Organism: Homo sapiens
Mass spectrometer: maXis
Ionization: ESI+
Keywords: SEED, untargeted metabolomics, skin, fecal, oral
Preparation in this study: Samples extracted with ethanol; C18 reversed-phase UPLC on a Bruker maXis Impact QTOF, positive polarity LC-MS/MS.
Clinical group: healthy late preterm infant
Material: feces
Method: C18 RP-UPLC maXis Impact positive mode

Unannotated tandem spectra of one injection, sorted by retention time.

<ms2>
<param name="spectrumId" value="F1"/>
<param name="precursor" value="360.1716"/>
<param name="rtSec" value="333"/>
<mzs>95.084 105.031 106.036 121.060 133.100 147.113 148.117 149.055 161.130 163.071 164.075 173.127 237.105 358.278</mzs>
<intensities>349 7905 461 436 366 387 424 703 403 10000 707 382 325 354</intensities>
</ms2>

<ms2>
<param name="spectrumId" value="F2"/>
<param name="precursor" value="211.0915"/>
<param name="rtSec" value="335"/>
<mzs>77.038 95.047 105.031 106.035 108.079 122.095 149.057 164.142</mzs>
<intensities>512 1205 10000 620 431 402 5088 317</intensities>
</ms2>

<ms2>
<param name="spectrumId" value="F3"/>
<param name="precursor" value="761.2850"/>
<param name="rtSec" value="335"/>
<mzs>299.132 300.135 475.159 476.163 477.167</mzs>
<intensities>10000 1957 7051 1942 315</intensities>
</ms2>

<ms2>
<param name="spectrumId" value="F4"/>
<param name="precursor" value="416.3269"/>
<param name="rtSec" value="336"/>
<mzs>83.082 85.026 86.030 93.067 95.084 97.099 107.084 109.098 121.098 123.114 135.114 144.099 149.128 219.205 237.215 255.205 339.245 340.248 353.311 414.312 416.327</mzs>
<intensities>337 9092 400 295 275 571 311 284 542 389 620 1908 453 476 693 494 2260 521 319 285 10000</intensities>
</ms2>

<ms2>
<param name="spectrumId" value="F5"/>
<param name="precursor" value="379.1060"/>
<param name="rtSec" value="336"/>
<mzs>83.084 105.031 121.099 147.115 149.057 149.089 149.132 159.111 161.127 163.071 187.033 203.102 215.017 215.120 285.114 299.129 361.277 377.224 379.106</mzs>
<intensities>365 514 427 509 1042 374 394 365 403 480 408 432 437 562 442 908 389 514 10000</intensities>
</ms2>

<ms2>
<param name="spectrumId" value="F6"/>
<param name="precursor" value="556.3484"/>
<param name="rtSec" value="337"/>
<mzs>105.067 107.084 119.083 120.078 145.098 147.116 161.129 166.082 167.084 199.142 209.127 213.157 215.173 227.138 229.150 241.188 248.123 255.165 261.102 319.232 320.243 337.244 338.243 502.320 503.324 504.329 553.299 554.320</mzs>
<intensities>825 670 883 5137 588 711 719 10000 1152 960 2087 1368 609 1541 780 731 1569 580 764 3081 743 9761 2275 6836 2312 813 698 764</intensities>
</ms2>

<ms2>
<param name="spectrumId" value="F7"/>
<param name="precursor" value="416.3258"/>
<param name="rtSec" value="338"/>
<mzs>85.026 93.068 95.083 97.061 107.084 109.099 111.081 113.095 129.098 130.083 133.096 135.113 137.130 144.098 147.115 149.054 161.128 185.133 219.208 255.209 299.037 339.242 356.106 402.107 413.283 414.282 414.310 416.325</mzs>
<intensities>10000 550 1751 537 577 711 557 644 631 657 611 1053 698 1201 745 1369 725 537 644 684 1047 2495 530 544 892 698 1080 9848</intensities>
</ms2>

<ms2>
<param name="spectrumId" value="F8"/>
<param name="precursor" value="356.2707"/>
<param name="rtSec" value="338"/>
<mzs>85.026 86.030 105.031 121.097 135.114 144.098 147.040 163.071 297.199 356.270</mzs>
<intensities>10000 507 626 317 340 1669 460 538 2174 6489</intensities>
</ms2>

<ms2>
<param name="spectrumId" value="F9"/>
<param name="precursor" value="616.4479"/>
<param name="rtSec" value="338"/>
<mzs>117.088 118.092 149.057 175.129 233.169 253.152 261.102 299.131 300.133 303.112 331.944 337.096 379.105 393.966 413.222 413.967 415.963 455.976 475.984 477.978 493.177 511.196 513.206 539.992 558.001 613.315 614.303 614.345</mzs>
<intensities>6392 1473 1670 4480 2321 1555 3201 7729 1621 3428 1442 4895 2786 1792 2061 1646 1368 1832 2231 3706 1670 2369 1604 10000 2964 4602 1539 1653</intensities>
</ms2>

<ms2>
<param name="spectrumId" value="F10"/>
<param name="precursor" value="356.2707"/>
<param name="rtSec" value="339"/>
<mzs>85.026 86.030 105.032 121.098 135.114 144.098 147.112 149.054 163.071 297.198 356.271</mzs>
<intensities>10000 423 527 324 432 1360 326 416 375 1453 4858</intensities>
</ms2>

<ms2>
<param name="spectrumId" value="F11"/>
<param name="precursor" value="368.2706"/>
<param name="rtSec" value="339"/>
<mzs>60.077 81.068 84.081 85.026 93.068 95.047 95.084 105.031 109.097 121.097 123.079 123.113 133.098 135.017 144.098 145.100 147.110 149.053 153.027 157.045 163.144 189.158 207.169 215.016 309.196 366.133 368.269</mzs>
<intensities>375 1088 421 10000 657 438 969 452 358 417 448 410 584 1598 2179 406 421 427 636 490 629 1257 472 459 577 486 5889</intensities>
</ms2>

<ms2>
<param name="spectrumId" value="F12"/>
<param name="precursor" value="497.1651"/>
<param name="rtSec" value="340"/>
<mzs>133.079 149.057 157.079 165.087 233.072 234.076 261.104 305.089 381.084 382.088 383.088 497.166</mzs>
<intensities>74 133 92 88 2435 263 687 152 2366 551 102 10000</intensities>
</ms2>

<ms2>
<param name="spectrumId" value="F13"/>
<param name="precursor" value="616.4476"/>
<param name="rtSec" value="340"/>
<mzs>117.087 175.127 217.029 227.119 261.103 299.129 303.114 304.118 313.143 331.944 337.098 338.100 379.106 393.960 413.219 413.967 414.229 415.964 455.979 475.984 477.976 493.177 513.203 539.992 558.004 613.271 613.323 614.325</mzs>
<intensities>3027 2299 1157 1372 3608 1440 8091 1954 2529 1027 7925 1318 1740 1732 1479 1755 1134 1302 1678 3142 4138 1417 1693 10000 2874 1127 2031 1648</intensities>
</ms2>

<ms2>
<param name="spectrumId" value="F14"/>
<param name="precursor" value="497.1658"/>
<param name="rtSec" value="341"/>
<mzs>233.072 234.075 261.103 277.062 305.092 381.085 382.089 497.166</mzs>
<intensities>3342 511 408 147 140 3408 797 10000</intensities>
</ms2>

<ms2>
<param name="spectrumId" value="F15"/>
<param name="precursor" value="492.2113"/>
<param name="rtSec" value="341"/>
<mzs>105.032 149.021 149.056 150.060 163.071 193.043 193.082 233.073 381.084</mzs>
<intensities>1118 558 10000 1097 579 307 654 1865 2140</intensities>
</ms2>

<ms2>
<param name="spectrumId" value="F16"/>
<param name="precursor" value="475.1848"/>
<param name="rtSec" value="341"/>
<mzs>105.031 149.020 149.056 150.059 163.071 165.085 193.043 193.081 233.074 257.093 355.163 361.116 415.176 473.289 473.317</mzs>
<intensities>2356 698 10000 1098 1368 327 340 606 327 615 304 517 591 340 410</intensities>
</ms2>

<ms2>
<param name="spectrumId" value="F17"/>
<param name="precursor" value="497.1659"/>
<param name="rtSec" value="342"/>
<mzs>95.083 105.031 129.049 133.085 149.055 161.032 163.070 165.088 233.072 234.076 261.103 262.108 277.061 278.064 299.133 305.090 317.091 375.131 376.132 381.085 382.088 497.166</mzs>
<intensities>68 147 905 93 123 293 70 67 2000 233 592 111 2017 205 131 102 87 383 81 1648 473 10000</intensities>
</ms2>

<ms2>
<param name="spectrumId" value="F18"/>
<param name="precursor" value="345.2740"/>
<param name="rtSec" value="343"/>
<mzs>85.027 86.028 95.083 105.031 144.099 149.057 163.072 164.074 183.171 285.198 286.203 345.276</mzs>
<intensities>10000 492 334 3774 1655 447 3376 315 847 1646 368 1023</intensities>
</ms2>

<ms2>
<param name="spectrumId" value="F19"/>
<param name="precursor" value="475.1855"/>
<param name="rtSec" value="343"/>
<mzs>105.031 106.033 109.098 121.062 121.098 133.095 145.098 149.019 149.056 150.059 159.063 161.030 163.072 164.075 165.087 173.129 233.072 234.077 257.096 261.105 262.104 355.161 359.116 361.113 415.177 416.177 472.241 473.295</mzs>
<intensities>3262 489 431 529 561 681 507 3071 10000 1115 550 536 8848 1235 778 731 601 572 612 757 623 1937 471 1028 1141 453 561 1158</intensities>
</ms2>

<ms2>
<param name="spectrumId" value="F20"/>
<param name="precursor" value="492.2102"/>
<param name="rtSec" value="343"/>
<mzs>89.058 95.082 105.031 107.080 129.049 149.019 149.056 150.024 150.060 163.072 164.073 165.086 173.127 174.069 207.059 233.075 261.101 277.062 295.113 317.090 375.133 381.086 489.276 489.328 490.321</mzs>
<intensities>983 350 3748 344 1100 4619 7754 402 1100 10000 717 493 367 327 347 1262 438 3416 698 305 1470 1936 418 545 925</intensities>
</ms2>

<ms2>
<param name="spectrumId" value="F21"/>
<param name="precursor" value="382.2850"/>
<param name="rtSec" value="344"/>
<mzs>69.068 85.026 86.030 97.098 105.031 107.082 109.098 111.079 111.115 121.098 123.113 135.111 144.098 145.097 147.113 149.058 151.106 153.121 158.091 161.130 163.146 203.171 254.201 255.153 285.055 299.132 363.210 382.285</mzs>
<intensities>632 8149 737 908 843 777 2593 638 698 770 2311 1033 2864 988 1158 606 659 849 638 797 606 862 652 1442 638 784 777 10000</intensities>
</ms2>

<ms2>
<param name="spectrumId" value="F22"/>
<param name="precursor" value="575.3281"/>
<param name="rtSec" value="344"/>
<mzs>97.099 107.083 125.092 135.077 153.087 171.098 189.108 190.111 227.123 228.125 245.131 261.102 262.105 335.209 337.095 337.227 338.098 365.126 366.131 369.218 387.227 388.230 397.211 415.223 416.223 539.305 557.317</mzs>
<intensities>732 482 1987 314 454 1920 2776 380 3481 710 1252 6333 880 360 10000 391 1921 2568 528 1814 1957 509 577 978 311 837 878</intensities>
</ms2>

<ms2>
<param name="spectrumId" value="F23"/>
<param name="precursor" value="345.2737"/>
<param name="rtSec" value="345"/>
<mzs>85.027 86.030 93.068 105.031 106.033 107.085 163.071 164.071 165.087 203.103 285.196</mzs>
<intensities>3201 451 350 10000 787 385 7666 775 984 597 356</intensities>
</ms2>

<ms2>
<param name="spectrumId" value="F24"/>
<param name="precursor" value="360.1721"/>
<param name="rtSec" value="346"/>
<mzs>93.066 95.083 105.031 105.069 106.033 107.084 121.026 133.097 147.112 149.055 163.071 164.077 179.067 215.019 284.191 358.271</mzs>
<intensities>703 579 9736 378 656 399 1038 815 364 549 10000 515 1119 468 343 330</intensities>
</ms2>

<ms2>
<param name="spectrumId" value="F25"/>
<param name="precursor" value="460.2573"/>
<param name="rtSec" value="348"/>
<mzs>81.068 91.052 105.067 107.082 111.039 119.082 120.086 124.996 129.052 133.081 135.077 136.083 147.061 149.090 151.070 163.108 165.087 179.066 217.116 231.131 261.104 281.132 369.183 415.199 425.323 457.302 458.281 460.264</mzs>
<intensities>497 681 939 1554 541 10000 1316 596 1172 670 5068 665 844 571 1132 660 5986 501 681 507 516 656 507 784 894 1669 879 531</intensities>
</ms2>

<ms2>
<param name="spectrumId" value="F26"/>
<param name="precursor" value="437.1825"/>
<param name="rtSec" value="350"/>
<mzs>83.082 95.085 105.030 105.067 107.085 109.098 119.082 133.081 145.099 149.056 149.130 159.113 161.131 165.091 199.144 213.158 255.207 271.199 297.233 303.113 335.187 369.184 371.203 417.327 434.279 435.215 435.259 437.182</mzs>
<intensities>597 574 574 392 574 490 709 387 439 499 592 662 583 765 508 387 751 424 1008 569 541 723 653 737 522 513 1801 10000</intensities>
</ms2>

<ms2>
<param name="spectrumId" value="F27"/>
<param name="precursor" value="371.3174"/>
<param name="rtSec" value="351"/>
<mzs>105.031 107.082 109.097 137.057 149.056 159.115 245.147 268.257 269.260 355.255 369.189 369.250</mzs>
<intensities>939 429 335 307 1212 314 367 10000 2266 433 335 730</intensities>
</ms2>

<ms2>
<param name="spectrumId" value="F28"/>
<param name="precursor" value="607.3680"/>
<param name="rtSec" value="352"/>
<mzs>95.084 137.130 141.015 149.129 151.071 152.075 165.087 166.090 175.071 177.087 191.101 205.116 217.078 227.121 247.088 279.225 291.077 293.201 327.100 337.095 365.127 366.129 413.335 478.333 605.322 605.373</mzs>
<intensities>358 338 366 347 10000 945 1150 470 1179 1312 3162 1436 581 305 369 525 595 389 633 633 686 834 545 642 356 947</intensities>
</ms2>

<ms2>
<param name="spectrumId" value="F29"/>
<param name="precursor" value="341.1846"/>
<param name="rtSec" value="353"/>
<mzs>81.069 93.067 105.031 106.033 107.081 121.061 123.081 125.094 147.112 163.071 164.076 215.018 247.080 259.166 269.128 285.122 341.186</mzs>
<intensities>335 372 9629 528 434 385 364 315 356 10000 651 699 356 642 544 397 4448</intensities>
</ms2>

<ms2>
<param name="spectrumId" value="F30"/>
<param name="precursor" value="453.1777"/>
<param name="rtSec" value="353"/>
<mzs>81.068 95.082 105.032 109.097 111.040 121.062 121.099 125.096 133.083 135.113 137.056 147.109 161.031 165.086 177.087 179.042 189.111 227.095 247.084 267.047 285.060 295.076 369.184 451.224 451.297 451.338 453.178</mzs>
<intensities>771 716 827 799 584 681 737 542 577 1022 1230 598 792 1300 1376 1688 549 674 612 1251 938 619 771 743 987 903 10000</intensities>
</ms2>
